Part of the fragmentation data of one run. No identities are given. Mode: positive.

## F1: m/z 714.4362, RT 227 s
89.061 27
131.069 14
133.086 100
134.088 12
177.113 54
221.138 21
265.165 9
283.178 12
287.177 11
327.202 12

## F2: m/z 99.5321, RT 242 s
79.019 57
80.991 62
91.025 100

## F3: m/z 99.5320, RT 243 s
79.013 52
97.027 100

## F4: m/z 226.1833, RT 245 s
95.087 11
121.102 10
139.111 9
149.006 8
177.056 9
198.190 10
206.977 9
215.001 13
218.114 14
226.182 100

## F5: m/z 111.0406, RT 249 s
78.009 32
79.018 66
87.006 70
88.024 100
92.986 55
97.008 68
99.011 93
100.032 71

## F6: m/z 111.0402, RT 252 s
74.976 26
79.018 34
88.024 100
88.991 10
96.008 27
97.026 35
99.014 19
100.033 39
100.995 16
108.035 11

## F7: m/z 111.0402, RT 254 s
79.016 44
88.025 26
90.947 34
91.028 68
96.016 48
97.030 100
99.012 48
100.033 32
100.091 7

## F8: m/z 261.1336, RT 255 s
135.080 4
161.093 8
193.162 9
214.002 7
224.946 6
240.949 10
243.162 4
255.129 7
261.132 100

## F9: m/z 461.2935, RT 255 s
89.062 27
102.065 23
103.075 100
117.092 36
133.082 93
177.113 38
180.100 21
202.982 18
209.134 19
360.067 18

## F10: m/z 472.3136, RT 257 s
103.075 57
133.089 76
147.103 100
177.111 45
199.129 45
227.060 48
301.089 47
355.180 36
431.220 40
470.289 36

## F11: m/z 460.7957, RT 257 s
89.062 73
95.046 77
103.077 94
190.120 68
212.927 82
290.177 100
404.176 65
409.101 62
437.215 71
458.262 94

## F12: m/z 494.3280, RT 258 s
89.058 100
103.075 48
117.092 59
133.090 48
147.102 57
177.112 48
221.138 16
341.218 15
481.263 15
492.298 17

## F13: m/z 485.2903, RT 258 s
133.084 79
184.091 34
216.133 43
269.159 32
273.857 36
287.206 35
446.468 39
473.227 40
483.312 53
485.287 100

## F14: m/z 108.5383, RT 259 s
87.005 66
92.057 93
96.019 100
97.029 82

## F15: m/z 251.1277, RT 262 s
153.009 7
198.927 7
213.951 6
218.123 10
219.114 8
224.039 13
234.952 49
235.097 14
248.942 8
251.125 100

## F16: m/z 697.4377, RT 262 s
177.111 6
179.114 8
481.261 5
527.802 5
552.157 6
564.276 5
579.339 5
595.322 7
679.964 6
697.433 100

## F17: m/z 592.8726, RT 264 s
101.065 44
103.077 48
117.094 66
133.087 100
177.117 78
399.923 39
459.289 42
480.115 38
527.926 55
592.872 40

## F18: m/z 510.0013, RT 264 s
167.935 31
245.929 27
265.079 28
291.194 33
293.009 29
436.309 29
455.266 35
498.493 43
507.498 100
507.995 47

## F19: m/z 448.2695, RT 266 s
103.076 16
147.100 20
191.133 9
253.911 12
346.197 9
407.229 11
431.178 10
440.190 26
446.276 12
448.264 100

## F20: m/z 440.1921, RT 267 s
156.099 15
227.185 19
232.999 19
251.005 18
325.017 14
343.682 14
367.017 23
421.244 14
436.331 16
440.192 100

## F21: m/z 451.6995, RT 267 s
89.060 53
186.987 59
214.988 34
221.133 34
335.136 31
431.182 33
440.187 100
440.697 44
448.765 47
449.269 36

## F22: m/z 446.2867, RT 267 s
89.058 60
103.074 78
117.090 47
133.087 100
147.100 66
177.113 55
191.127 49
221.145 50
375.167 45
446.284 64

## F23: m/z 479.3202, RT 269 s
89.060 18
103.076 100
117.090 18
133.086 19
147.102 23
158.091 18
191.123 16
205.143 17
239.149 19
245.138 24

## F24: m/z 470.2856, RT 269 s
85.042 35
103.076 100
133.084 85
147.102 61
221.138 48
358.714 52
358.807 35
404.708 35
426.759 37
441.281 35

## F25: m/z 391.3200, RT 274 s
251.085 4
259.066 4
270.244 100
271.247 27
312.893 4
317.128 4
327.879 5
371.892 8
388.886 6
389.233 10

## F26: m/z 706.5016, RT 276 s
103.075 20
117.093 6
133.085 13
147.100 9
161.119 11
173.117 5
177.120 8
201.115 7
233.071 9
706.493 100

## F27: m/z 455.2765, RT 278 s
103.075 15
117.091 5
147.101 12
177.113 4
187.114 6
202.104 5
359.207 4
452.262 5
452.771 7
455.274 100

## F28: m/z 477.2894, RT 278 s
103.075 27
117.090 7
133.084 9
147.102 12
177.114 7
474.277 12
474.782 8
474.812 7
475.298 10
477.284 100

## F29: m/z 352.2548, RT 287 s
90.977 11
164.117 14
166.059 11
241.199 11
321.114 11
326.906 16
329.880 11
343.692 11
350.227 13
352.253 100

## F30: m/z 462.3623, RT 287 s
87.042 14
89.088 10
147.101 13
219.172 21
306.204 12
362.272 24
417.257 18
420.024 9
457.816 10
462.359 100

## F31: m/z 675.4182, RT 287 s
117.092 64
133.087 100
189.149 61
283.174 70
312.697 63
358.175 59
475.374 64
513.251 58
578.244 58
672.938 81

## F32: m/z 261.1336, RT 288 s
107.086 6
135.118 6
163.057 10
177.973 11
201.133 4
213.976 7
214.080 7
232.997 9
259.284 8
261.133 100

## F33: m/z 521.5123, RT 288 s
103.075 30
104.126 24
117.090 32
133.084 35
261.144 27
263.049 21
322.894 21
492.889 21
507.497 100
519.306 42

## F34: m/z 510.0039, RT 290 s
360.365 20
481.791 21
493.374 31
498.503 29
498.995 48
506.807 74
507.304 59
507.498 100
507.809 35
507.999 42

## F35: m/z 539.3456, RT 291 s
89.065 13
103.076 100
117.091 54
133.085 51
147.102 46
161.117 29
177.111 15
191.127 19
249.174 13
537.289 23

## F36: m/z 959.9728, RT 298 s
314.200 23
320.095 16
493.156 15
728.707 22
775.408 18
792.448 23
794.613 21
895.215 23
934.572 17
959.970 100

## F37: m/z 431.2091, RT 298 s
102.052 40
147.102 73
297.135 45
298.841 41
323.352 37
374.349 42
386.206 47
397.234 39
404.223 44
429.218 100

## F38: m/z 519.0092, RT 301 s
103.076 29
117.092 33
358.115 29
424.487 30
450.149 32
493.549 35
498.490 61
507.502 100
507.996 54
517.306 80

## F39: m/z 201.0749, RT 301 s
99.043 15
158.966 10
159.968 11
182.958 9
201.072 100

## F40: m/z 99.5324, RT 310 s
79.017 51
80.995 62
88.023 9
97.012 100
97.029 29

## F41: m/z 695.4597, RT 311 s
147.095 1
147.119 2
175.095 2
241.148 2
421.330 2
472.343 2
503.215 2
529.358 2
692.443 2
695.457 100

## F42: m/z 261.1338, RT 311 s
135.080 7
161.143 11
162.007 8
203.039 7
225.263 1
254.074 8
256.870 4
261.130 100

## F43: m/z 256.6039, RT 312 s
107.087 12
116.988 11
135.081 38
153.003 11
156.047 12
160.048 12
236.092 100
245.095 45
247.090 12
254.100 16

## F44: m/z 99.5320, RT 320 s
79.019 100
88.023 50
88.046 5
91.031 25
92.102 27
96.008 22
97.029 22

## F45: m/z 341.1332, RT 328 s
136.922 13
154.932 9
160.078 8
172.944 22
190.953 22
291.134 9
323.174 8
330.396 13
339.257 38
341.129 100

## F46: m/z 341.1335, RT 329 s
172.943 37
190.959 15
208.962 23
210.890 17
241.142 16
308.216 18
323.117 28
339.253 77
339.303 18
341.133 100

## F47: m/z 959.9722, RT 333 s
163.113 21
203.075 16
296.171 23
627.224 22
673.004 17
743.868 20
784.051 24
876.157 26
889.096 21
959.964 100

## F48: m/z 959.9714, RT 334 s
340.231 16
554.221 17
624.729 13
670.765 21
838.666 22
895.036 14
935.351 14
948.415 16
951.863 19
959.970 100

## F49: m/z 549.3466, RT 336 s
89.057 9
103.074 16
117.087 8
133.082 7
145.082 6
199.093 8
243.122 8
546.338 17
547.352 15
549.340 100

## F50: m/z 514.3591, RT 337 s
103.076 100
117.090 58
133.086 95
147.100 48
161.117 40
175.132 36
177.115 91
233.121 27
341.219 28
510.983 43

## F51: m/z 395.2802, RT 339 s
89.059 4
255.111 3
275.858 4
299.126 3
301.042 3
317.688 4
359.237 3
393.212 6
393.304 3
395.277 100

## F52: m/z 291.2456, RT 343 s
149.136 36
155.117 26
167.153 33
197.065 21
255.002 19
264.106 16
269.104 22
270.923 20
286.910 18
291.244 100

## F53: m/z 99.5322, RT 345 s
87.011 6
88.025 100
91.029 66
97.028 34

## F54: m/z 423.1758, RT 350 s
222.974 11
318.273 8
351.130 22
369.134 8
387.150 11
405.160 67
406.164 23
407.154 9
421.340 24
423.172 100

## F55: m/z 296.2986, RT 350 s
159.023 7
176.897 19
232.113 24
278.044 13
296.296 100

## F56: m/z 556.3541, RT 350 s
89.060 9
104.110 10
117.093 15
161.117 10
191.126 11
205.140 10
238.148 9
348.883 8
553.873 23
556.352 100

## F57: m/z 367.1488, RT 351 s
162.141 19
203.948 19
263.086 18
269.180 33
287.189 75
288.195 31
305.201 21
323.213 19
365.142 18
367.144 100

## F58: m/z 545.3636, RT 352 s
117.092 100
147.103 68
177.110 62
307.852 46
345.203 50
447.225 42
465.298 43
515.299 40
531.083 48
543.298 68

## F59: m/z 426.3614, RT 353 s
137.131 12
253.141 12
307.265 38
308.274 20
309.273 13
312.884 13
336.163 13
417.507 12
423.173 11
426.356 100

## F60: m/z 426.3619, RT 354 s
307.258 40
339.400 30
351.133 36
380.078 21
405.160 39
406.161 30
408.231 24
423.178 32
424.331 21
426.360 100

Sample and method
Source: Homo sapiens
Mass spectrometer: maXis
Study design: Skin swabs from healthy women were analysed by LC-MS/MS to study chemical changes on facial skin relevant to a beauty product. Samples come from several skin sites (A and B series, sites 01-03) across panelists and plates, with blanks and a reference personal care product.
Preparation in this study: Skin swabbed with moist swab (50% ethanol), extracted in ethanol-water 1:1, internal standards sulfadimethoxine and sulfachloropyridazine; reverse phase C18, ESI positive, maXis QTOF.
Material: facial skin swab
Clinical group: healthy
Extract: ethanol-water 1:1
Method: C18 reverse phase, ESI positive, maXis
Title: Shiseido skin samples
MassIVE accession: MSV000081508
